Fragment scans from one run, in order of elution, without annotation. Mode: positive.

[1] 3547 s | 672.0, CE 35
653.0[1000]; 558.0[702]; 576.5[679]; 654.6[478]; 327.3[433]
495.2[389]; 642.2[359]; 597.5[346]; 397.2[306]; 596.3[298]
361.6[281]; 483.1[271]; 630.6[230]; 425.5[219]

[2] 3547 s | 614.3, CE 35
596.0[1000]; 568.0[678]; 576.1[657]; 597.4[613]; 605.6[571]
533.4[528]; 415.2[410]; 266.3[256]; 570.8[242]; 430.7[224]
434.4[209]; 391.3[157]; 523.1[150]; 555.2[149]

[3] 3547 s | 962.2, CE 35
940.5[1000]; 869.1[934]; 665.3[645]; 657.2[472]; 607.6[269]

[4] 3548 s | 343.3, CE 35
325.2[1000]; 307.2[51]; 333.8[31]; 334.4[20]; 255.1[18]
283.2[15]; 326.1[15]; 269.2[15]; 211.1[13]; 315.0[12]
176.0[12]; 247.3[12]; 271.1[11]

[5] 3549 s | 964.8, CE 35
928.6[1000]; 928.0[525]; 957.5[393]; 865.5[177]; 918.0[153]
800.8[140]

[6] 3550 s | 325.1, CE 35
268.1[1000]; 269.2[213]; 307.2[49]; 288.9[40]; 212.2[32]
290.2[26]; 272.3[13]

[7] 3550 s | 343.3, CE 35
325.2[1000]; 307.2[36]; 333.9[22]; 312.3[19]; 297.1[19]
253.1[17]; 255.3[16]; 151.1[15]; 247.2[12]; 124.9[11]
123.0[11]; 269.2[11]

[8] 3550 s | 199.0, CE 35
96.9[1000]; 82.9[887]; 157.8[760]; 80.9[579]; 95.0[523]
107.0[502]; 121.0[472]; 181.1[443]; 68.8[426]; 111.0[337]
92.8[328]; 100.0[321]; 128.0[285]; 114.0[271]

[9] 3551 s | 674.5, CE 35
655.9[1000]; 602.9[792]; 617.8[740]; 665.7[518]; 565.9[354]
476.5[303]; 481.3[296]; 501.1[276]; 359.1[251]; 576.7[248]
657.5[216]; 502.3[208]; 196.2[191]; 586.3[137]

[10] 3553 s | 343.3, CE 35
325.2[1000]; 307.2[65]; 301.8[24]; 333.8[20]; 255.1[17]
123.0[15]; 269.0[13]; 247.3[11]; 334.5[11]; 213.1[10]

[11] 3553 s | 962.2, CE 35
905.6[1000]; 794.2[817]; 942.8[723]; 537.2[698]; 943.8[339]
709.4[253]; 585.6[252]; 299.2[87]; 695.0[76]

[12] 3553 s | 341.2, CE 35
323.3[1000]; 283.1[42]; 135.0[41]; 121.0[39]; 247.1[36]
267.2[31]; 305.4[29]; 209.1[27]; 193.1[27]; 253.2[27]
297.3[24]; 313.2[24]; 180.9[23]; 183.0[22]

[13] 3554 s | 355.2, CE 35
337.2[1000]; 313.9[555]; 319.3[112]; 331.7[66]; 281.3[42]
267.2[38]; 311.0[33]; 261.4[31]; 255.0[31]; 338.0[28]
211.2[24]; 309.1[23]; 243.2[23]; 295.1[22]

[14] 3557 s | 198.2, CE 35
97.0[1000]; 82.9[981]; 106.9[626]; 121.0[500]; 68.9[487]
80.9[466]; 94.9[463]; 111.0[372]; 92.9[354]; 100.0[315]
180.0[315]; 114.1[306]; 78.9[233]; 135.1[193]

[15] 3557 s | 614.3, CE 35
576.0[1000]; 596.0[952]; 604.3[819]; 601.6[805]; 605.0[725]
442.2[723]; 305.5[721]; 455.5[614]; 614.0[537]; 597.3[501]
600.8[492]; 463.6[446]; 582.2[441]; 594.7[439]

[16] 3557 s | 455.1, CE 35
361.2[1000]; 349.1[911]; 437.2[666]; 215.1[461]; 255.1[279]
199.0[268]; 343.1[226]; 348.4[125]; 345.1[113]; 347.2[106]
267.1[52]; 239.2[51]; 331.2[43]; 332.3[43]

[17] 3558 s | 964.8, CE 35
947.4[1000]; 805.4[713]

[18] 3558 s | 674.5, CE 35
656.3[1000]; 647.2[927]; 637.7[752]; 233.2[594]; 653.3[408]
544.1[403]; 627.8[393]; 594.0[348]; 502.3[319]; 635.0[286]
654.7[274]; 603.6[235]; 589.5[213]; 500.4[206]

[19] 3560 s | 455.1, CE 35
349.2[1000]; 361.2[979]; 437.1[888]; 215.0[542]; 199.0[321]
343.2[228]; 255.1[209]; 348.2[154]; 345.2[116]; 267.0[95]
238.9[67]; 332.1[62]; 347.1[62]; 251.1[53]

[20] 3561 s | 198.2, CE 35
96.9[1000]; 82.9[839]; 107.0[598]; 92.9[522]; 120.9[461]
80.9[457]; 95.0[452]; 68.8[417]; 114.0[380]; 128.0[351]
99.9[337]; 111.0[336]; 180.0[312]; 124.9[233]

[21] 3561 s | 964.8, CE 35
947.3[1000]; 816.6[851]; 757.6[514]; 927.2[356]; 839.6[122]

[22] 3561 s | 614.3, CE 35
593.4[1000]; 554.6[736]; 597.3[700]; 582.1[679]; 482.0[673]
584.0[505]; 507.9[438]; 596.2[415]; 305.4[396]; 594.1[369]
598.1[366]; 385.4[348]; 479.1[337]; 586.8[326]

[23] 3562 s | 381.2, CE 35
363.2[1000]; 337.0[183]; 323.2[125]; 335.1[97]; 290.9[74]
223.2[72]; 293.3[71]; 193.1[70]; 353.2[68]; 340.0[50]
345.3[49]; 321.2[48]; 307.2[43]; 364.4[40]

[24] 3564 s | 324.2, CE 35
268.1[1000]; 212.1[35]

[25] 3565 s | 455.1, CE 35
361.2[1000]; 349.2[931]; 437.1[747]; 215.1[495]; 199.0[238]
343.3[225]; 255.1[214]; 348.1[75]; 345.3[67]; 239.1[67]
332.2[59]; 267.2[52]; 197.0[52]; 333.3[44]

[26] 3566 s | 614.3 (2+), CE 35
596.4[1000]; 940.5[801]; 601.3[588]; 324.0[418]; 466.4[407]
338.2[403]; 569.8[366]; 524.7[328]; 341.4[319]; 567.7[303]
410.1[299]; 441.1[266]; 597.4[266]; 586.4[246]

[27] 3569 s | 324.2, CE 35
268.2[1000]; 212.1[29]; 306.4[12]

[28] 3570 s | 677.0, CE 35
658.4[1000]; 630.9[700]; 610.4[658]; 659.3[657]; 311.3[420]
379.1[417]; 622.8[374]; 375.4[344]; 564.1[335]; 583.0[273]
638.9[254]; 633.7[245]; 655.5[240]; 618.4[229]

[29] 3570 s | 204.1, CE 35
168.0[1000]; 113.9[751]; 125.9[620]; 186.1[483]; 144.0[414]
137.9[277]; 156.0[265]; 95.9[254]; 149.9[91]; 83.9[59]
162.1[50]; 126.9[48]; 145.0[46]; 97.0[29]

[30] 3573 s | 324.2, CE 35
268.2[1000]; 212.0[34]

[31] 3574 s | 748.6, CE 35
265.5[1000]; 733.6[970]; 705.7[634]; 730.6[610]; 282.0[565]
639.6[548]; 379.2[497]; 717.9[432]; 637.6[407]; 485.5[267]
688.9[243]; 577.3[217]; 352.1[217]; 442.2[195]

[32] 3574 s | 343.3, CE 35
325.2[1000]; 307.2[32]; 255.2[19]; 247.2[18]; 269.2[16]
283.2[15]; 301.7[11]

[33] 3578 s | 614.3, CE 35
596.2[1000]; 514.3[549]; 573.6[473]; 612.5[449]; 441.5[385]
578.5[349]; 353.9[324]; 581.9[267]; 357.1[256]; 604.7[246]
449.4[188]; 540.4[169]; 534.1[166]; 458.4[163]

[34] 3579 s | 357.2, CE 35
339.2[1000]; 321.3[72]; 283.0[43]; 315.8[38]; 269.2[35]
208.9[32]; 315.0[27]; 271.0[25]; 225.1[25]; 267.2[22]
123.0[21]; 293.4[21]; 197.0[19]; 213.1[16]

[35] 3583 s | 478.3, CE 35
316.3[1000]; 460.3[119]; 224.2[73]; 442.3[56]; 298.4[53]
358.4[52]; 280.3[38]; 206.1[23]; 340.4[20]; 424.4[20]
382.5[11]

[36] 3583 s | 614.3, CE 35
568.0[1000]; 595.7[932]; 434.2[748]; 235.0[728]; 591.9[686]
273.1[685]; 572.9[526]; 398.0[519]; 596.6[501]; 546.4[472]
549.9[443]; 581.5[402]; 383.2[386]; 407.2[355]

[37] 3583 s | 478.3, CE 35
317.3[1000]; 316.2[937]; 461.3[202]; 443.4[137]; 224.0[131]
299.3[107]; 359.4[98]; 358.3[82]; 460.4[71]; 298.2[54]
206.0[49]; 442.7[36]; 425.3[36]; 281.3[35]

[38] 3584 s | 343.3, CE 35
325.2[1000]; 307.3[53]; 269.3[17]; 302.0[17]; 255.1[15]
300.9[12]; 122.9[11]; 326.3[11]; 285.1[11]; 249.0[10]

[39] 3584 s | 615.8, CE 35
579.5[1000]; 597.4[947]; 605.8[931]; 601.8[903]; 578.0[849]
607.0[837]; 598.3[780]; 583.1[768]; 455.3[685]; 479.3[625]
536.9[562]; 353.3[534]; 574.9[515]; 387.4[505]

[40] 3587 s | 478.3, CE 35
316.3[1000]; 460.5[98]; 298.2[62]; 224.1[61]; 442.4[57]
280.3[47]; 358.4[46]; 206.1[26]; 340.4[20]; 424.4[19]

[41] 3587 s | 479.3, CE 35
316.3[1000]; 317.3[959]; 461.4[169]; 460.4[133]; 224.0[97]
298.3[96]; 443.4[86]; 359.4[74]; 299.3[64]; 280.3[56]
358.5[53]; 442.5[43]; 225.3[39]; 281.2[34]

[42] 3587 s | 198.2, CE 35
83.0[1000]; 96.9[993]; 81.0[719]; 121.0[626]; 106.9[555]
110.9[518]; 94.9[516]; 113.9[448]; 68.9[426]; 92.9[412]
128.0[311]; 180.0[284]; 124.9[273]; 71.8[262]

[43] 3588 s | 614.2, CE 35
595.5[1000]; 581.3[898]; 561.3[609]; 596.3[517]; 433.3[509]
444.3[488]; 267.1[403]; 367.2[275]; 560.0[272]; 306.7[270]
592.2[230]; 295.3[224]; 571.3[221]; 597.6[215]

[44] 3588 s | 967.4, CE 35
934.8[1000]; 958.1[1000]; 576.5[523]; 949.1[415]; 767.3[206]
537.5[191]

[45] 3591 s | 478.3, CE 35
316.3[1000]; 460.4[123]; 442.5[71]; 224.1[65]; 358.3[64]
298.3[62]; 280.4[41]; 206.1[26]; 424.3[20]; 340.4[15]
188.0[14]

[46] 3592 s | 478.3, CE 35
316.2[1000]; 317.4[767]; 460.4[153]; 461.4[115]; 224.2[107]
443.4[73]; 442.3[70]; 358.4[60]; 359.3[59]; 206.1[57]
298.3[51]; 299.3[47]; 281.4[44]; 280.3[37]

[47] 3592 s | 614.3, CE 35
596.1[1000]; 605.0[490]; 307.3[465]; 565.5[346]; 575.4[333]
500.0[308]; 416.1[281]; 441.4[277]; 550.9[259]; 436.1[225]
454.9[225]; 411.3[212]; 342.2[208]; 514.6[205]

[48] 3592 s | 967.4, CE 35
940.6[1000]; 573.5[772]; 929.1[702]; 859.3[387]; 748.2[362]
967.6[340]; 938.7[282]; 917.9[137]

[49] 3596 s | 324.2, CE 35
268.2[1000]; 212.1[26]; 306.2[15]

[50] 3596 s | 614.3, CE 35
596.2[1000]; 366.6[609]; 614.2[414]; 597.3[377]; 598.0[369]
586.1[347]; 356.0[308]; 361.3[278]; 480.1[259]; 606.3[235]
311.3[234]; 517.4[233]; 557.7[211]; 500.2[199]

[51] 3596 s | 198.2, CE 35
82.9[1000]; 97.0[786]; 121.0[601]; 106.9[562]; 95.0[454]
80.9[434]; 68.9[409]; 100.0[386]; 180.1[363]; 114.1[317]
92.9[302]; 78.9[293]; 111.0[286]; 156.1[238]

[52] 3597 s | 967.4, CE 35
873.4[1000]; 920.7[822]; 502.9[389]

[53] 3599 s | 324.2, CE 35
268.2[1000]; 212.1[39]; 306.2[14]

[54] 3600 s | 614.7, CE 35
596.6[1000]; 614.6[586]; 480.8[393]; 427.4[382]; 369.4[352]
263.2[340]; 597.6[320]; 579.5[284]; 563.5[281]; 423.1[250]
307.2[235]; 554.4[218]; 309.4[214]; 514.6[205]

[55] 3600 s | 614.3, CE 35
596.3[1000]; 595.3[861]; 307.4[597]; 500.4[562]; 560.4[457]
558.2[433]; 434.1[420]; 473.4[382]; 401.8[381]; 371.4[345]
323.0[316]; 441.3[304]; 534.1[273]; 525.5[267]

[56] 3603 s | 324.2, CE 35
268.1[1000]; 212.1[31]; 306.1[10]

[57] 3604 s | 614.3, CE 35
596.4[1000]; 526.5[352]; 567.7[342]; 614.0[305]; 465.3[257]
597.1[215]; 537.8[211]; 223.0[200]; 381.5[200]; 577.2[199]
595.6[179]; 325.6[179]; 374.4[159]; 545.7[143]

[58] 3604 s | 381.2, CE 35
363.3[1000]; 323.2[139]; 293.3[136]; 321.2[82]; 335.1[76]
239.3[72]; 209.1[72]; 279.3[70]; 345.2[59]; 249.2[55]
281.2[49]; 307.3[47]; 337.5[44]; 221.1[39]

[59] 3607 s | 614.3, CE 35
596.3[1000]; 527.6[561]; 512.6[534]; 595.5[407]; 549.2[402]
597.3[375]; 368.2[352]; 524.1[330]; 308.5[314]; 534.3[312]
433.1[302]; 578.0[223]; 586.3[208]; 416.4[188]

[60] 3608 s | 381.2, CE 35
363.3[1000]; 321.1[111]; 323.2[81]; 250.5[79]; 293.2[76]
307.3[70]; 364.1[51]; 308.5[50]; 360.5[44]; 351.4[42]
193.2[41]; 319.2[41]; 291.1[41]; 265.2[37]

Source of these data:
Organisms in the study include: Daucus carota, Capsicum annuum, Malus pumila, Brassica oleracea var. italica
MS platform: LTQ-FT (Thermo Fisher Scientific)
Sample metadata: isolate: KDRI2022_SE62_KP007; tissue: flesh of fruit; organism: Vitis sp.
Project: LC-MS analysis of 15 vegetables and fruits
